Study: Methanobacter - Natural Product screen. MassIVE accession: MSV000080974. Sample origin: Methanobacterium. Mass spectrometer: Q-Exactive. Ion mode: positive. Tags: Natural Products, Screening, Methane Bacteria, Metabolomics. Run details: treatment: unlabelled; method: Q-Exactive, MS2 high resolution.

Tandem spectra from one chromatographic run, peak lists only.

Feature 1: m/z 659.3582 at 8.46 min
"142.1133","9"
"171.9682","8"
"177.0882","100"
"181.0755","8"
"184.8234","8"
"207.0988","92"
"239.1246","10"
"247.9675","8"
"250.8711","8"
"253.1404","9"
"255.1467","10"
"267.0869","9"
"283.1508","28"
"322.2581","8"
"343.1310","13"
"350.7653","9"
"359.7554","8"
"372.2313","9"
"415.3007","8"
"457.1219","8"
"506.3926","9"
"596.1749","10"

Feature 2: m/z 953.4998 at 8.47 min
"177.0883","2"
"207.0988","2"
"217.0809","3"
"293.1326","48"
"325.1590","72"
"337.1589","100"
"639.3301","6"

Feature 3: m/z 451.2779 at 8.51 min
"91.9276","2"
"142.0862","2"
"153.0884","2"
"163.0726","35"
"177.0882","44"
"184.1331","3"
"187.1117","2"
"195.1489","2"
"207.0987","3"
"211.1439","3"
"212.1280","48"
"213.0910","2"
"223.1441","3"
"239.1250","9"
"259.1649","12"
"281.1138","2"
"311.2319","13"
"370.6591","2"
"387.1562","6"
"388.8498","2"
"389.1718","6"
"451.2775","100"

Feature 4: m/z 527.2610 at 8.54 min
"124.8356","12"
"141.9940","12"
"163.0727","66"
"168.1304","12"
"177.0883","82"
"193.8910","12"
"199.1072","15"
"203.0241","13"
"207.0990","18"
"215.0173","13"
"234.7300","13"
"243.9218","13"
"261.1843","11"
"273.3134","11"
"337.1591","69"
"343.2377","13"
"380.6571","12"
"387.1564","100"
"438.4438","13"
"439.8483","12"
"465.8077","13"
"509.5310","13"

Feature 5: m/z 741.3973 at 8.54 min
"177.0883","100"
"207.0988","77"
"221.1145","3"
"251.1247","5"
"253.1404","6"
"261.1067","10"
"283.1506","6"
"305.1322","6"
"307.1481","2"
"310.1477","18"
"337.1589","99"
"351.1748","12"
"367.1702","5"
"369.1856","22"
"381.1857","11"
"383.2011","21"
"395.2013","12"
"397.2167","5"
"427.2274","33"
"622.3029","6"
"741.3976","27"

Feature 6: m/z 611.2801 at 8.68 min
"91.9275","2"
"115.1378","2"
"177.0883","14"
"207.0989","11"
"235.0730","8"
"256.8180","2"
"261.1071","4"
"305.1322","11"
"337.1589","39"
"339.1757","3"
"367.1700","100"
"368.3771","2"
"369.1855","3"
"375.6868","2"
"399.1964","19"
"453.3976","2"
"460.7134","2"
"466.1387","2"
"492.5076","3"
"537.5322","3"
"593.3101","2"
"606.1407","2"

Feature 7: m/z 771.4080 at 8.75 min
"91.9269","9"
"155.8256","9"
"177.0883","100"
"207.0990","74"
"217.8951","9"
"268.0216","8"
"270.0693","8"
"270.3383","8"
"283.1506","11"
"305.1324","13"
"310.1480","10"
"337.1588","31"
"351.1751","9"
"390.1252","11"
"410.8645","8"
"413.2118","9"
"413.6761","9"
"483.8504","8"
"538.7973","9"
"575.1917","8"
"638.1305","10"
"709.3702","12"

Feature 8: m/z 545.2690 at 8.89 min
"177.0882","4"
"321.1279","7"
"337.1588","100"
"353.1542","15"
"397.1803","14"
"545.2688","36"

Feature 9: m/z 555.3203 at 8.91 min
"79.0294","4"
"89.9736","5"
"95.0854","6"
"163.0725","9"
"177.0881","34"
"185.0119","19"
"193.8801","5"
"203.0224","100"
"221.0333","35"
"244.0340","7"
"309.7950","4"
"315.1468","73"
"333.1579","43"
"337.1588","8"
"338.1632","6"
"349.7201","4"
"352.2785","5"
"367.7845","4"
"374.4444","4"
"395.2488","4"
"443.1949","18"
"476.1250","5"

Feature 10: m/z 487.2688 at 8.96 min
"99.0803","6"
"100.9976","6"
"135.0803","57"
"145.0646","7"
"163.0726","23"
"163.0753","11"
"165.0883","7"
"173.0960","54"
"177.0882","100"
"191.1062","8"
"192.9677","6"
"193.8854","7"
"207.0987","62"
"217.1586","8"
"219.1014","85"
"239.0469","8"
"342.7537","8"
"343.3274","7"
"377.1892","7"
"401.1572","8"
"412.2596","7"
"448.4382","6"

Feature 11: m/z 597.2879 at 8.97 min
"135.0803","5"
"147.9987","3"
"163.0725","13"
"177.0882","64"
"181.9164","3"
"207.0988","42"
"219.0374","3"
"223.0937","4"
"237.1090","5"
"261.1189","3"
"272.7035","3"
"283.1506","5"
"296.0076","3"
"303.7263","3"
"305.8770","3"
"420.0073","3"
"427.6639","3"
"427.7770","3"
"478.6611","4"
"544.2405","3"
"551.2453","40"
"597.2878","100"

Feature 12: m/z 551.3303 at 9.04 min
"125.1199","5"
"134.1417","5"
"151.0725","10"
"158.9767","5"
"163.0726","23"
"165.0884","5"
"171.1785","5"
"177.0883","100"
"179.1038","11"
"181.9658","6"
"193.1196","17"
"207.0988","46"
"223.1302","27"
"246.8485","6"
"253.1405","9"
"316.2382","5"
"394.1072","6"
"395.2551","7"
"472.7318","5"
"483.3720","6"
"543.4120","5"
"551.3293","39"

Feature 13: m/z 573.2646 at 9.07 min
"89.0596","5"
"107.0491","5"
"117.1077","5"
"165.0884","5"
"177.0882","68"
"189.1270","5"
"197.0573","28"
"207.0989","19"
"208.9133","5"
"253.1407","7"
"262.3025","5"
"270.0107","5"
"284.9257","5"
"333.2707","4"
"337.1588","100"
"337.8559","5"
"364.0245","5"
"381.8676","5"
"431.1490","6"
"433.8947","5"
"553.3474","5"
"566.5137","5"

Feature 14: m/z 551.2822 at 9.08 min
"95.0853","8"
"141.9440","7"
"153.0881","8"
"163.0727","32"
"177.0882","100"
"193.1195","11"
"207.0988","46"
"223.1302","26"
"227.1257","8"
"239.1389","8"
"253.1404","34"
"303.0130","7"
"327.2908","7"
"350.3781","7"
"359.6857","7"
"364.2457","11"
"376.8655","7"
"378.1579","7"
"424.9008","8"
"448.2892","7"
"520.6219","8"
"536.0744","7"

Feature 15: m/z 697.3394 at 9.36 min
"135.0802","10"
"169.9618","6"
"177.0880","49"
"207.0985","25"
"213.0091","7"
"227.0833","9"
"295.9343","6"
"337.1588","12"
"371.1624","100"
"411.4334","8"
"477.3846","8"
"489.9191","7"
"490.9100","6"
"499.7026","6"
"530.1503","7"
"589.2054","6"
"592.0093","7"
"610.2806","7"
"641.1301","6"
"651.2977","30"
"657.5094","6"
"697.3398","64"

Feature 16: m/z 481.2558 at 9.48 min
"91.9270","11"
"94.9755","9"
"97.1012","15"
"134.1225","7"
"163.0726","10"
"165.0061","7"
"165.0882","7"
"177.0884","7"
"177.9809","8"
"189.1124","8"
"205.2209","7"
"256.8627","8"
"261.9264","8"
"277.2544","7"
"278.2160","7"
"347.7534","8"
"376.3769","8"
"387.9817","7"
"399.8896","8"
"408.8846","7"
"434.2672","8"
"481.2560","100"

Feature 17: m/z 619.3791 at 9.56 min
"85.0648","7"
"122.0378","4"
"156.1062","4"
"177.0883","60"
"207.0989","100"
"283.1509","18"
"292.9661","4"
"296.1597","7"
"326.3130","4"
"326.8053","4"
"343.3626","4"
"395.0864","4"
"396.6630","5"
"446.9816","4"
"449.2710","4"
"464.3929","4"
"466.4427","4"
"467.2588","5"
"485.6885","5"
"525.6377","4"
"556.5157","4"
"574.9681","4"

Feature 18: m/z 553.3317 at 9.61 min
"86.0701","4"
"86.1063","4"
"162.1297","4"
"163.0727","25"
"177.0883","52"
"207.0990","33"
"208.0872","4"
"239.1253","4"
"293.3377","4"
"313.1062","4"
"329.2264","5"
"349.1596","6"
"358.0792","4"
"381.1857","28"
"393.2815","4"
"409.1630","4"
"429.2246","5"
"437.4553","4"
"437.8022","4"
"519.1626","4"
"549.9813","4"
"553.3320","100"

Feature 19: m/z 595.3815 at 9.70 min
"88.0504","5"
"135.0801","20"
"136.0834","7"
"139.9647","5"
"163.0724","23"
"177.0881","100"
"193.1194","5"
"207.0986","70"
"216.8006","5"
"223.1299","6"
"244.8499","5"
"256.0212","5"
"264.1967","6"
"283.1503","6"
"310.2078","9"
"323.9083","5"
"337.1586","33"
"398.4496","5"
"442.1173","6"
"545.2048","5"
"560.4884","5"
"595.3802","25"

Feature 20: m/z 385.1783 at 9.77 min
"90.8626","1"
"91.9266","2"
"99.0803","1"
"119.0643","1"
"160.8766","1"
"171.1026","1"
"171.1166","1"
"186.1257","1"
"189.0153","1"
"189.1156","1"
"206.1427","1"
"212.9015","1"
"244.7302","1"
"245.0782","1"
"287.1245","7"
"324.3252","4"
"325.8315","1"
"329.1350","4"
"330.3337","1"
"349.2899","1"
"380.1052","1"
"385.1778","100"

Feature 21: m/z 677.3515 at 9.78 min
"177.0880","80"
"207.0986","100"
"253.1401","13"
"269.1349","3"
"281.8574","3"
"283.1502","28"
"297.9146","3"
"301.1603","3"
"310.8926","3"
"329.1919","3"
"354.7825","4"
"366.3639","3"
"375.3110","3"
"448.3139","3"
"542.9685","3"
"546.9002","3"
"585.4767","3"
"586.8600","3"
"612.4047","3"
"646.5981","3"
"652.7020","3"
"677.3515","3"

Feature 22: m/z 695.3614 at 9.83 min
"94.1132","7"
"112.0488","7"
"161.8210","7"
"177.0880","51"
"197.8010","7"
"207.0984","43"
"217.2299","7"
"265.1025","7"
"285.1259","7"
"288.8741","8"
"298.0601","7"
"298.8834","8"
"306.0250","7"
"354.2851","7"
"404.9981","7"
"407.1933","7"
"457.5449","7"
"595.3401","7"
"640.7512","8"
"645.0396","7"
"660.9266","9"
"695.3604","100"

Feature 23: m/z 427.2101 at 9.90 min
"81.0699","10"
"81.9142","7"
"94.8635","7"
"113.0697","6"
"116.1200","7"
"129.9101","6"
"150.9322","7"
"167.0677","11"
"180.1683","7"
"197.0162","6"
"212.9016","6"
"270.0645","7"
"307.0621","7"
"307.8344","6"
"315.0827","26"
"316.0542","7"
"357.3867","8"
"367.0493","7"
"374.2430","8"
"384.7522","7"
"412.0340","7"
"427.2094","100"

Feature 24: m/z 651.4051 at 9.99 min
"177.0880","72"
"207.0986","100"
"253.1401","5"
"261.1065","6"
"283.1504","33"
"321.1273","5"
"337.1586","47"
"619.3780","14"

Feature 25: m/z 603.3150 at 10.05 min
"163.0726","22"
"177.0883","73"
"207.0989","49"
"239.1249","6"
"253.1405","3"
"269.1354","5"
"283.1507","6"
"483.3653","13"
"523.3580","5"
"603.3149","100"

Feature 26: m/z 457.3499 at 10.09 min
"163.0728","2"
"225.0679","100"
"233.1901","6"
"331.1852","2"
"399.1942","5"
"457.3499","14"

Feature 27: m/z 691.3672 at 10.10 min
"153.0442","6"
"162.0806","6"
"177.0886","32"
"207.0991","34"
"249.1069","6"
"259.0595","6"
"283.1508","9"
"298.2787","6"
"305.2965","6"
"354.8074","6"
"366.4200","9"
"369.2723","7"
"417.0734","6"
"470.9449","6"
"509.9424","7"
"526.2375","7"
"552.9414","7"
"559.4398","7"
"571.4182","8"
"612.0525","8"
"639.9873","6"
"691.3676","100"

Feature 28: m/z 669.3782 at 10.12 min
"100.0136","6"
"130.8362","5"
"160.9434","5"
"163.0726","5"
"167.0161","6"
"173.0109","5"
"177.0883","68"
"207.0990","100"
"229.1803","5"
"237.2151","5"
"255.7530","5"
"283.1510","35"
"317.3245","5"
"340.1397","5"
"367.1706","7"
"410.0769","6"
"425.2627","5"
"442.6751","6"
"558.8929","5"
"564.6879","5"
"592.9427","5"
"645.2026","5"

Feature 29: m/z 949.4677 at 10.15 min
"152.0364","4"
"177.0884","42"
"207.0990","27"
"267.1970","3"
"305.1326","3"
"337.1593","31"
"351.1754","5"
"381.1859","42"
"383.2015","12"
"393.1247","3"
"450.0804","3"
"457.7098","4"
"520.5789","3"
"597.5102","4"
"658.4430","3"
"669.1263","3"
"747.8641","4"
"810.7712","4"
"817.5880","3"
"916.0266","3"
"917.4424","3"
"949.4686","100"

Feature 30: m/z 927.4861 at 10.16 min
"133.0648","5"
"135.0804","8"
"142.9386","2"
"147.0805","2"
"163.0727","5"
"163.0755","7"
"173.0962","4"
"177.0884","100"
"189.0911","3"
"207.0990","91"
"253.1405","9"
"283.1509","29"
"297.1479","3"
